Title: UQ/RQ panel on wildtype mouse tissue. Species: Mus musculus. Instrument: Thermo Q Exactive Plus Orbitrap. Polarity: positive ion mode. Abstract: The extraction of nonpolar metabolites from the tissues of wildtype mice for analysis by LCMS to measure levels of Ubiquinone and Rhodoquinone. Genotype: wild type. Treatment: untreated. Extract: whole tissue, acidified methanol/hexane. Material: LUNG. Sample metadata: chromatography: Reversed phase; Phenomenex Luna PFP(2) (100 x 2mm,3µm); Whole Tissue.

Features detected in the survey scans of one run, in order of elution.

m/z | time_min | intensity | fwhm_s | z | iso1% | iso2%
779.572 | 0.35 | 2.3e4 | 9 | - | - | -
653.546 | 0.36 | 1.7e4 | 7 | - | - | -
681.288 | 0.37 | 1.5e4 | 1 | - | - | -
649.984 | 0.37 | 2.4e4 | 2 | - | - | -
747.805 | 0.37 | 4.1e4 | 2 | - | - | -
624.543 | 0.37 | 4.0e4 | 3 | - | - | -
697.101 | 0.37 | 3.8e4 | 2 | - | - | -
637.119 | 0.37 | 3.7e4 | 1 | - | - | -
668.571 | 0.37 | 3.7e4 | 2 | - | - | -
740.643 | 0.37 | 3.7e4 | 2 | - | - | -
662.274 | 0.37 | 3.5e4 | 1 | - | - | -
630.974 | 0.37 | 2.8e4 | 1 | - | - | -
719.283 | 0.37 | 2.8e4 | 1 | - | - | -
656.128 | 0.37 | 2.8e4 | 1 | - | - | -
812.511 | 0.37 | 2.7e4 | 1 | - | - | -
631.545 | 0.37 | 2.3e4 | 1 | - | - | -
650.127 | 0.37 | 2.2e4 | 1 | - | - | -
740.132 | 0.37 | 1.6e4 | 1 | - | - | -
624.682 | 0.37 | 4.5e4 | 2 | - | - | -
675.413 | 0.37 | 4.0e4 | 4 | - | - | -
718.792 | 0.37 | 3.9e4 | 2 | - | - | -
668.850 | 0.37 | 2.1e4 | 1 | - | - | -
643.265 | 0.37 | 1.7e4 | 2 | - | - | -
662.705 | 0.37 | 1.6e4 | 1 | - | - | -
732.963 | 0.38 | 4.0e4 | 3 | 3 | 123 | -
814.319 | 0.38 | 3.7e4 | 3 | - | - | -
823.118 | 0.38 | 3.6e4 | 2 | - | - | -
740.294 | 0.38 | 3.5e4 | 2 | - | - | -
618.391 | 0.38 | 3.5e4 | 2 | - | - | -
642.070 | 0.38 | 3.4e4 | 3 | - | - | -
618.249 | 0.38 | 3.1e4 | 1 | - | - | -
806.106 | 0.38 | 3.0e4 | 2 | - | - | -
697.428 | 0.38 | 2.8e4 | 3 | - | - | -
758.243 | 0.38 | 2.0e4 | 1 | - | - | -
624.970 | 0.38 | 2.0e4 | 1 | - | - | -
719.268 | 0.38 | 1.9e4 | 1 | - | - | -
754.976 | 0.38 | 1.6e4 | 2 | - | - | -
788.621 | 0.38 | 3.7e4 | 2 | 1 | 55 | -
711.606 | 0.38 | 3.7e4 | 2 | 3 | 89 | -
823.313 | 0.38 | 3.7e4 | 2 | - | - | -
778.887 | 0.38 | 3.6e4 | 1 | - | - | -
831.920 | 0.38 | 3.3e4 | 2 | - | - | -
797.298 | 0.38 | 3.1e4 | 2 | - | - | -
618.535 | 0.38 | 2.6e4 | 2 | - | - | -
814.112 | 0.38 | 2.4e4 | 2 | - | - | -
664.247 | 0.38 | 2.1e4 | 2 | - | - | -
638.727 | 0.38 | 2.1e4 | 2 | - | - | -
686.259 | 0.38 | 1.9e4 | 2 | - | - | -
686.096 | 0.38 | 1.8e4 | 2 | 3 | 160 | -
828.509 | 0.38 | 1.7e4 | 2 | - | - | -
606.544 | 0.38 | 1.7e4 | 2 | - | - | -
816.522 | 0.38 | 1.6e4 | 1 | - | - | -
605.671 | 0.38 | 1.6e4 | 1 | - | - | -
859.535 | 0.38 | 4.4e4 | 3 | - | - | -
805.890 | 0.38 | 4.2e4 | 2 | - | - | -
762.280 | 0.38 | 4.2e4 | 1 | - | - | -
718.056 | 0.38 | 4.1e4 | 1 | - | - | -
704.274 | 0.38 | 4.0e4 | 2 | - | - | -
704.436 | 0.38 | 3.8e4 | 3 | - | - | -
710.777 | 0.38 | 3.7e4 | 2 | - | - | -
718.945 | 0.38 | 3.5e4 | 2 | 2 | 65 | -
637.261 | 0.38 | 3.4e4 | 2 | - | - | -
771.086 | 0.38 | 3.3e4 | 1 | - | - | -
711.776 | 0.38 | 3.1e4 | 3 | - | - | -
840.725 | 0.38 | 2.8e4 | 2 | - | - | -
662.561 | 0.38 | 2.6e4 | 1 | - | - | -
849.516 | 0.38 | 2.5e4 | 5 | - | - | -
634.898 | 0.38 | 2.5e4 | 3 | - | - | -
731.856 | 0.38 | 2.4e4 | 2 | - | - | -
611.962 | 0.38 | 2.3e4 | 1 | - | - | -
693.608 | 0.38 | 2.2e4 | 2 | - | - | -
747.969 | 0.38 | 2.1e4 | 4 | - | - | -
620.056 | 0.38 | 2.0e4 | 3 | - | - | -
605.959 | 0.38 | 2.0e4 | 1 | - | - | -
925.327 | 0.38 | 1.8e4 | 2 | - | - | -
849.932 | 0.38 | 1.7e4 | 2 | - | - | -
850.499 | 0.38 | 1.6e4 | 2 | - | - | -
645.738 | 0.38 | 4.6e4 | 2 | 3 | 85 | -
608.716 | 0.38 | 4.4e4 | 1 | 3 | 64 | -
779.688 | 0.38 | 4.1e4 | 2 | - | - | -
643.550 | 0.38 | 3.9e4 | 2 | - | - | -
747.638 | 0.38 | 3.6e4 | 2 | - | - | -
624.056 | 0.38 | 3.2e4 | 2 | 3 | 82 | -
631.065 | 0.38 | 3.0e4 | 1 | - | - | -
725.630 | 0.38 | 3.0e4 | 1 | - | - | -
870.294 | 0.38 | 3.0e4 | 2 | 2 | 62 | -
692.225 | 0.38 | 2.8e4 | 2 | - | - | -
671.587 | 0.38 | 2.7e4 | 2 | - | - | -
692.422 | 0.38 | 2.6e4 | 3 | - | - | -
664.085 | 0.38 | 2.5e4 | 1 | - | - | -
841.126 | 0.38 | 2.4e4 | 1 | - | - | -
840.925 | 0.38 | 2.3e4 | 2 | - | - | -
714.047 | 0.38 | 2.2e4 | 1 | - | - | -
690.423 | 0.38 | 2.1e4 | 2 | - | - | -
656.741 | 0.38 | 2.1e4 | 1 | - | - | -
643.823 | 0.38 | 2.1e4 | 1 | - | - | -
627.223 | 0.38 | 1.9e4 | 1 | - | - | -
835.604 | 0.38 | 1.7e4 | 2 | - | - | -
814.908 | 0.38 | 1.6e4 | 2 | - | - | -
616.050 | 0.39 | 4.4e4 | 2 | 3 | 86 | -
787.691 | 0.39 | 4.2e4 | 1 | - | - | -
653.404 | 0.39 | 4.2e4 | 1 | - | - | -
674.924 | 0.39 | 4.2e4 | 2 | 3 | 97 | -
770.874 | 0.39 | 3.8e4 | 2 | - | - | -
649.568 | 0.39 | 3.5e4 | 1 | - | - | -
881.300 | 0.39 | 3.0e4 | 1 | - | - | -
755.141 | 0.39 | 2.9e4 | 2 | - | - | -
784.480 | 0.39 | 2.5e4 | 2 | - | - | -
823.716 | 0.39 | 2.4e4 | 1 | - | - | -
641.899 | 0.39 | 2.4e4 | 1 | 3 | 147 | -
779.882 | 0.39 | 2.3e4 | 2 | - | - | -
826.021 | 0.39 | 2.3e4 | 2 | - | - | -
805.303 | 0.39 | 2.2e4 | 2 | - | - | -
755.305 | 0.39 | 2.1e4 | 2 | - | - | -
903.316 | 0.39 | 2.0e4 | 2 | - | - | -
624.825 | 0.39 | 2.0e4 | 3 | - | - | -
644.399 | 0.39 | 1.9e4 | 3 | - | - | -
936.582 | 0.39 | 1.8e4 | 1 | - | - | -
737.452 | 0.39 | 1.7e4 | 2 | - | - | -
808.502 | 0.39 | 1.7e4 | 7 | - | - | -
762.075 | 0.39 | 4.3e4 | 2 | - | - | -
727.426 | 0.39 | 4.2e4 | 1 | - | - | -
836.520 | 0.39 | 4.1e4 | 6 | 2 | 58 | -
600.718 | 0.39 | 4.0e4 | 2 | 3 | 164 | -
700.640 | 0.39 | 3.9e4 | 2 | - | - | -
665.411 | 0.39 | 3.9e4 | 2 | - | - | -
859.286 | 0.39 | 3.2e4 | 2 | 2 | 53 | -
671.419 | 0.39 | 3.1e4 | 2 | 3 | 75 | -
649.405 | 0.39 | 3.1e4 | 3 | - | - | -
892.306 | 0.39 | 2.9e4 | 1 | 2 | 72 | -
754.561 | 0.39 | 2.8e4 | 3 | - | - | -
903.563 | 0.39 | 2.7e4 | 2 | - | - | -
753.457 | 0.39 | 2.6e4 | 1 | - | - | -
848.030 | 0.39 | 2.4e4 | 2 | 2 | 146 | -
601.875 | 0.39 | 2.4e4 | 3 | - | - | -
648.002 | 0.39 | 2.3e4 | 2 | - | - | -
826.766 | 0.39 | 2.2e4 | 2 | - | - | -
849.736 | 0.39 | 2.1e4 | 2 | - | - | -
714.249 | 0.39 | 2.0e4 | 2 | - | - | -
876.533 | 0.39 | 1.9e4 | 3 | - | - | -
620.221 | 0.39 | 1.8e4 | 2 | - | - | -
678.923 | 0.39 | 1.7e4 | 2 | - | - | -
784.498 | 0.39 | 1.7e4 | 1 | - | - | -
745.458 | 0.39 | 1.6e4 | 2 | - | - | -
723.450 | 0.39 | 1.6e4 | 2 | - | - | -
771.476 | 0.39 | 4.5e4 | 3 | - | - | -
735.858 | 0.39 | 4.5e4 | 2 | - | - | -
689.925 | 0.39 | 4.3e4 | 2 | - | - | -
662.416 | 0.39 | 4.1e4 | 3 | - | - | -
638.000 | 0.39 | 4.0e4 | 2 | 1 | 45 | -
848.282 | 0.39 | 4.0e4 | 2 | - | - | -
760.226 | 0.39 | 3.9e4 | 2 | - | - | -
692.029 | 0.39 | 3.9e4 | 2 | - | - | -
782.244 | 0.39 | 3.7e4 | 2 | 2 | 60 | -
623.723 | 0.39 | 3.6e4 | 2 | - | - | -
611.596 | 0.39 | 3.5e4 | 2 | - | - | -
665.613 | 0.39 | 3.4e4 | 2 | - | - | -
627.398 | 0.39 | 2.9e4 | 1 | - | - | -
881.551 | 0.39 | 2.8e4 | 3 | - | - | -
656.597 | 0.39 | 2.6e4 | 1 | - | - | -
759.975 | 0.39 | 2.5e4 | 3 | - | - | -
647.804 | 0.39 | 2.4e4 | 2 | - | - | -
665.812 | 0.39 | 2.4e4 | 2 | - | - | -
656.912 | 0.39 | 2.1e4 | 3 | - | - | -
648.396 | 0.39 | 1.8e4 | 3 | - | - | -
813.525 | 0.39 | 1.7e4 | 7 | - | - | -
855.528 | 0.39 | 1.7e4 | 1 | - | - | -
914.321 | 0.39 | 1.7e4 | 1 | - | - | -
789.500 | 0.39 | 1.7e4 | 2 | - | - | -
902.569 | 0.39 | 1.6e4 | 3 | - | - | -
691.837 | 0.39 | 4.4e4 | 2 | - | - | -
793.251 | 0.39 | 4.3e4 | 2 | - | - | -
612.187 | 0.39 | 3.8e4 | 2 | - | - | -
797.496 | 0.39 | 3.8e4 | 6 | - | - | -
837.277 | 0.39 | 3.7e4 | 2 | 2 | 54 | -
608.883 | 0.39 | 3.6e4 | 2 | 3 | 86 | -
727.064 | 0.39 | 3.5e4 | 1 | - | - | -
804.255 | 0.39 | 3.4e4 | 2 | 2 | 67 | -
818.594 | 0.39 | 2.9e4 | 3 | - | - | -
744.858 | 0.39 | 2.5e4 | 2 | - | - | -
723.056 | 0.39 | 1.9e4 | 2 | - | - | -
731.655 | 0.39 | 1.7e4 | 1 | - | - | -
738.220 | 0.40 | 4.5e4 | 2 | - | - | -
623.891 | 0.40 | 3.8e4 | 3 | - | - | -
660.405 | 0.40 | 3.6e4 | 1 | - | - | -
602.784 | 0.40 | 3.5e4 | 2 | - | - | -
715.945 | 0.40 | 3.5e4 | 2 | - | - | -
714.439 | 0.40 | 3.4e4 | 3 | - | - | -
671.921 | 0.40 | 3.3e4 | 3 | - | - | -
612.388 | 0.40 | 3.2e4 | 4 | - | - | -
616.551 | 0.40 | 3.2e4 | 2 | - | - | -
709.837 | 0.40 | 2.9e4 | 2 | - | - | -
781.991 | 0.40 | 2.2e4 | 2 | - | - | -
687.839 | 0.40 | 1.9e4 | 2 | - | - | -
647.610 | 0.40 | 3.4e4 | 2 | - | - | -
749.222 | 0.40 | 3.2e4 | 2 | - | - | -
612.179 | 0.40 | 3.0e4 | 1 | - | - | -
748.968 | 0.40 | 2.9e4 | 2 | - | - | -
621.198 | 0.40 | 2.4e4 | 2 | - | - | -
657.407 | 0.40 | 1.9e4 | 1 | - | - | -
629.801 | 0.40 | 4.5e4 | 2 | - | - | -
694.184 | 0.40 | 3.5e4 | 1 | - | - | -
705.191 | 0.40 | 3.5e4 | 1 | - | - | -
704.938 | 0.40 | 3.3e4 | 2 | - | - | -
617.387 | 0.40 | 3.1e4 | 4 | - | - | -
603.384 | 0.40 | 2.8e4 | 1 | - | - | -
672.175 | 0.40 | 2.7e4 | 2 | - | - | -
637.120 | 0.40 | 2.1e4 | 2 | - | - | -
892.545 | 0.40 | 2.0e4 | 2 | - | - | -
838.535 | 0.40 | 1.7e4 | 4 | - | - | -
603.185 | 0.40 | 3.7e4 | 2 | - | - | -
638.901 | 0.40 | 3.5e4 | 2 | 2 | 109 | -
716.205 | 0.40 | 3.3e4 | 2 | - | - | -
682.928 | 0.40 | 3.0e4 | 2 | - | - | -
625.389 | 0.40 | 2.2e4 | 7 | - | - | -
812.521 | 0.40 | 2.0e4 | 1 | - | - | -
758.467 | 0.40 | 1.9e4 | 3 | - | - | -
613.380 | 0.40 | 1.5e4 | 1 | - | - | -
627.893 | 0.41 | 3.0e4 | 2 | - | - | -
650.161 | 0.41 | 2.8e4 | 1 | - | - | -
660.915 | 0.41 | 2.7e4 | 2 | - | - | -
699.438 | 0.41 | 2.7e4 | 3 | - | - | -
797.105 | 0.41 | 1.9e4 | 3 | - | - | -
610.189 | 0.41 | 1.8e4 | 2 | - | - | -
831.507 | 0.41 | 1.7e4 | 1 | - | - | -
846.309 | 0.41 | 1.5e4 | 2 | - | - | -
631.557 | 0.41 | 1.5e4 | 1 | - | - | -
630.887 | 0.41 | 2.6e4 | 1 | - | - | -
670.417 | 0.41 | 2.6e4 | 5 | 1 | 66 | -
605.884 | 0.41 | 2.5e4 | 3 | - | - | -
669.415 | 0.41 | 2.1e4 | 4 | - | - | -
728.791 | 0.41 | 1.9e4 | 2 | - | - | -
685.422 | 0.41 | 1.8e4 | 2 | - | - | -
640.403 | 0.41 | 4.3e4 | 3 | - | - | -
616.887 | 0.41 | 3.2e4 | 3 | - | - | -
606.133 | 0.41 | 2.2e4 | 2 | - | - | -
713.436 | 0.41 | 1.6e4 | 5 | - | - | -
714.114 | 0.41 | 2.2e4 | 1 | - | - | -
831.499 | 0.41 | 1.5e4 | 3 | - | - | -
611.052 | 0.42 | 4.0e4 | 3 | 3 | 101 | -
761.697 | 0.42 | 3.6e4 | 1 | - | - | -
848.514 | 0.42 | 3.5e4 | 4 | - | - | -
684.427 | 0.42 | 3.4e4 | 2 | 3 | 84 | -
699.105 | 0.42 | 3.2e4 | 2 | - | - | -
655.077 | 0.42 | 2.9e4 | 3 | 3 | 118 | -
728.446 | 0.42 | 2.8e4 | 2 | - | - | -
626.396 | 0.42 | 2.8e4 | 1 | - | - | -
833.511 | 0.42 | 1.7e4 | 2 | - | - | -
610.712 | 0.42 | 1.5e4 | 2 | - | - | -
827.004 | 0.42 | 4.2e4 | 4 | - | - | -
669.750 | 0.42 | 3.1e4 | 1 | - | - | -
870.548 | 0.42 | 2.2e4 | 2 | - | - | -
885.548 | 0.42 | 2.2e4 | 10 | - | - | -
682.107 | 0.42 | 1.9e4 | 2 | - | - | -
871.033 | 0.42 | 1.6e4 | 3 | - | - | -
660.083 | 0.42 | 3.5e4 | 3 | - | - | -
877.522 | 0.42 | 1.9e4 | 2 | - | - | -
713.780 | 0.42 | 1.8e4 | 1 | - | - | -
702.432 | 0.43 | 4.0e4 | 5 | - | - | -
625.728 | 0.43 | 3.4e4 | 3 | 3 | 85 | -
640.735 | 0.43 | 2.9e4 | 2 | 3 | 64 | -
783.979 | 0.43 | 2.2e4 | 2 | - | - | -
782.243 | 0.43 | 1.6e4 | 1 | - | - | -
753.458 | 0.43 | 2.7e4 | 3 | - | - | -
707.931 | 0.43 | 2.1e4 | 2 | - | - | -
697.415 | 0.43 | 3.4e4 | 1 | - | - | -
616.054 | 0.43 | 3.0e4 | 2 | - | - | -
726.858 | 0.43 | 2.5e4 | 2 | - | - | -
849.020 | 0.43 | 2.4e4 | 5 | - | - | -
762.947 | 0.43 | 1.7e4 | 1 | - | - | -
674.893 | 0.43 | 4.0e4 | 2 | - | - | -
655.409 | 0.43 | 3.5e4 | 2 | - | - | -
688.429 | 0.43 | 2.8e4 | 4 | - | - | -
608.554 | 0.43 | 2.6e4 | 3 | - | - | -
729.935 | 0.43 | 1.8e4 | 3 | - | - | -
623.879 | 0.43 | 1.7e4 | 1 | - | - | -
746.963 | 0.43 | 1.7e4 | 4 | - | - | -
785.464 | 0.43 | 1.5e4 | 1 | - | - | -
618.536 | 0.43 | 1.5e4 | 1 | - | - | -
770.491 | 0.44 | 3.9e4 | 2 | 1 | 48 | -
752.852 | 0.44 | 3.3e4 | 2 | - | - | -
770.294 | 0.44 | 3.0e4 | 1 | - | - | -
609.359 | 0.44 | 2.5e4 | 1 | - | - | -
612.883 | 0.44 | 2.2e4 | 6 | - | - | -
833.498 | 0.44 | 1.8e4 | 2 | - | - | -
841.528 | 0.44 | 1.6e4 | 1 | - | - | -
711.117 | 0.44 | 3.6e4 | 2 | 2 | 50 | -
664.908 | 0.44 | 3.3e4 | 3 | - | - | -
856.507 | 0.44 | 3.0e4 | 20 | - | - | -
611.379 | 0.44 | 2.8e4 | 2 | - | - | -
608.850 | 0.44 | 4.2e4 | 3 | - | - | -
623.232 | 0.44 | 3.4e4 | 3 | - | - | -
726.844 | 0.44 | 2.9e4 | 2 | - | - | -
709.050 | 0.44 | 2.8e4 | 3 | - | - | -
613.370 | 0.44 | 2.7e4 | 2 | - | - | -
740.932 | 0.44 | 2.7e4 | 2 | 2 | 71 | -
730.946 | 0.44 | 2.5e4 | 3 | - | - | -
677.377 | 0.44 | 2.5e4 | 2 | 2 | 46 | -
788.096 | 0.44 | 2.5e4 | 3 | - | - | -
685.904 | 0.44 | 2.5e4 | 2 | - | - | -
723.426 | 0.44 | 2.5e4 | 1 | - | - | -
798.543 | 0.44 | 2.4e4 | 2 | - | - | -
626.390 | 0.44 | 2.2e4 | 4 | - | - | -
760.223 | 0.44 | 2.0e4 | 6 | - | - | -
805.704 | 0.44 | 1.9e4 | 4 | - | - | -
747.805 | 0.44 | 1.9e4 | 2 | - | - | -
707.921 | 0.44 | 1.8e4 | 2 | - | - | -
775.983 | 0.44 | 1.6e4 | 2 | - | - | -
814.306 | 0.44 | 1.6e4 | 2 | - | - | -
823.510 | 0.44 | 1.5e4 | 1 | - | - | -
641.889 | 0.44 | 4.3e4 | 4 | 2 | 106 | -
674.901 | 0.44 | 4.2e4 | 3 | 2 | 87 | -
619.874 | 0.44 | 4.2e4 | 4 | - | - | -
630.864 | 0.44 | 3.9e4 | 2 | 2 | 100 | -
652.882 | 0.44 | 3.8e4 | 3 | 1 | 40 | -
761.685 | 0.44 | 2.5e4 | 2 | - | - | -
871.529 | 0.44 | 2.1e4 | 3 | - | - | -
683.421 | 0.44 | 2.0e4 | 1 | - | - | -
624.382 | 0.44 | 2.0e4 | 3 | - | - | -
788.294 | 0.44 | 1.8e4 | 3 | - | - | -
672.175 | 0.44 | 1.6e4 | 2 | - | - | -
774.967 | 0.44 | 1.5e4 | 3 | - | - | -
623.403 | 0.45 | 4.0e4 | 1 | - | - | -
818.597 | 0.45 | 3.9e4 | 3 | - | - | -
686.416 | 0.45 | 3.8e4 | 3 | 2 | 85 | -
637.910 | 0.45 | 3.7e4 | 3 | - | - | -
702.941 | 0.45 | 3.6e4 | 4 | - | - | -
665.024 | 0.45 | 3.3e4 | 4 | - | - | -
673.931 | 0.45 | 2.8e4 | 1 | - | - | -
730.435 | 0.45 | 2.7e4 | 5 | - | - | -
863.547 | 0.45 | 2.0e4 | 3 | - | - | -
727.224 | 0.45 | 1.9e4 | 1 | - | - | -
761.268 | 0.45 | 1.6e4 | 2 | - | - | -
762.939 | 0.45 | 1.6e4 | 3 | 2 | 71 | -
700.631 | 0.45 | 1.5e4 | 3 | - | - | -
718.277 | 0.45 | 3.3e4 | 3 | - | - | -
651.902 | 0.45 | 3.2e4 | 4 | - | - | -
719.422 | 0.45 | 3.1e4 | 5 | - | - | -
629.545 | 0.45 | 2.8e4 | 2 | - | - | -
620.791 | 0.45 | 2.4e4 | 2 | - | - | -
656.220 | 0.45 | 2.3e4 | 3 | - | - | -
647.412 | 0.45 | 2.1e4 | 1 | - | - | -
778.888 | 0.45 | 2.1e4 | 3 | - | - | -
796.499 | 0.45 | 2.0e4 | 1 | - | - | -
611.788 | 0.45 | 2.0e4 | 1 | - | - | -
609.854 | 0.45 | 1.5e4 | 1 | - | - | -
636.899 | 0.45 | 4.4e4 | 3 | - | - | -
664.810 | 0.45 | 4.0e4 | 3 | - | - | -
744.274 | 0.45 | 3.2e4 | 2 | - | - | -
870.539 | 0.45 | 3.0e4 | 5 | - | - | -
607.879 | 0.45 | 2.9e4 | 3 | - | - | -
629.890 | 0.45 | 2.9e4 | 2 | - | - | -
685.912 | 0.45 | 2.7e4 | 3 | - | - | -
701.414 | 0.45 | 2.6e4 | 4 | - | - | -
661.408 | 0.45 | 2.5e4 | 3 | - | - | -
633.360 | 0.45 | 2.0e4 | 1 | - | - | -
730.549 | 0.45 | 2.0e4 | 3 | - | - | -
872.530 | 0.45 | 1.9e4 | 1 | - | - | -
656.910 | 0.45 | 1.8e4 | 3 | - | - | -
718.060 | 0.45 | 1.6e4 | 1 | - | - | -
660.903 | 0.45 | 1.6e4 | 2 | - | - | -
859.286 | 0.45 | 1.5e4 | 3 | - | - | -
903.565 | 0.45 | 2.6e4 | 2 | - | - | -
796.697 | 0.45 | 2.5e4 | 2 | - | - | -
739.955 | 0.45 | 2.5e4 | 4 | - | - | -
707.227 | 0.45 | 2.4e4 | 3 | - | - | -
673.916 | 0.45 | 2.2e4 | 4 | - | - | -
715.943 | 0.45 | 2.0e4 | 2 | - | - | -
600.380 | 0.45 | 1.9e4 | 4 | - | - | -
620.881 | 0.46 | 4.1e4 | 3 | - | - | -
717.256 | 0.46 | 3.7e4 | 3 | - | - | -
816.533 | 0.46 | 2.1e4 | 2 | - | - | -
689.607 | 0.46 | 2.0e4 | 3 | - | - | -
680.926 | 0.46 | 3.7e4 | 4 | - | - | -
726.061 | 0.46 | 3.4e4 | 3 | - | - | -
653.547 | 0.46 | 2.6e4 | 6 | - | - | -
682.106 | 0.46 | 2.2e4 | 1 | - | - | -
645.575 | 0.46 | 2.1e4 | 1 | - | - | -
639.390 | 0.46 | 2.0e4 | 2 | - | - | -
654.403 | 0.46 | 1.6e4 | 1 | - | - | -
708.939 | 0.46 | 1.5e4 | 2 | - | - | -
724.951 | 0.46 | 2.5e4 | 4 | - | - | -
669.411 | 0.46 | 2.4e4 | 4 | - | - | -
605.877 | 0.46 | 1.9e4 | 2 | - | - | -
747.802 | 0.46 | 1.5e4 | 1 | - | - | -
656.010 | 0.46 | 4.4e4 | 2 | - | - | -
629.538 | 0.46 | 3.9e4 | 5 | - | - | -
623.389 | 0.46 | 2.5e4 | 3 | - | - | -
798.561 | 0.46 | 2.4e4 | 1 | - | - | -
647.402 | 0.46 | 2.2e4 | 1 | - | - | -
814.691 | 0.46 | 2.0e4 | 2 | - | - | -
664.820 | 0.47 | 3.2e4 | 2 | - | - | -
696.773 | 0.47 | 3.0e4 | 3 | - | - | -
652.891 | 0.47 | 2.9e4 | 2 | - | - | -
699.653 | 0.47 | 2.6e4 | 1 | - | - | -
705.437 | 0.47 | 2.4e4 | 2 | - | - | -
816.542 | 0.47 | 2.1e4 | 5 | - | - | -
755.557 | 0.47 | 2.1e4 | 3 | 1 | 71 | -
602.984 | 0.47 | 1.8e4 | 4 | - | - | -
617.144 | 0.47 | 1.6e4 | 2 | - | - | -
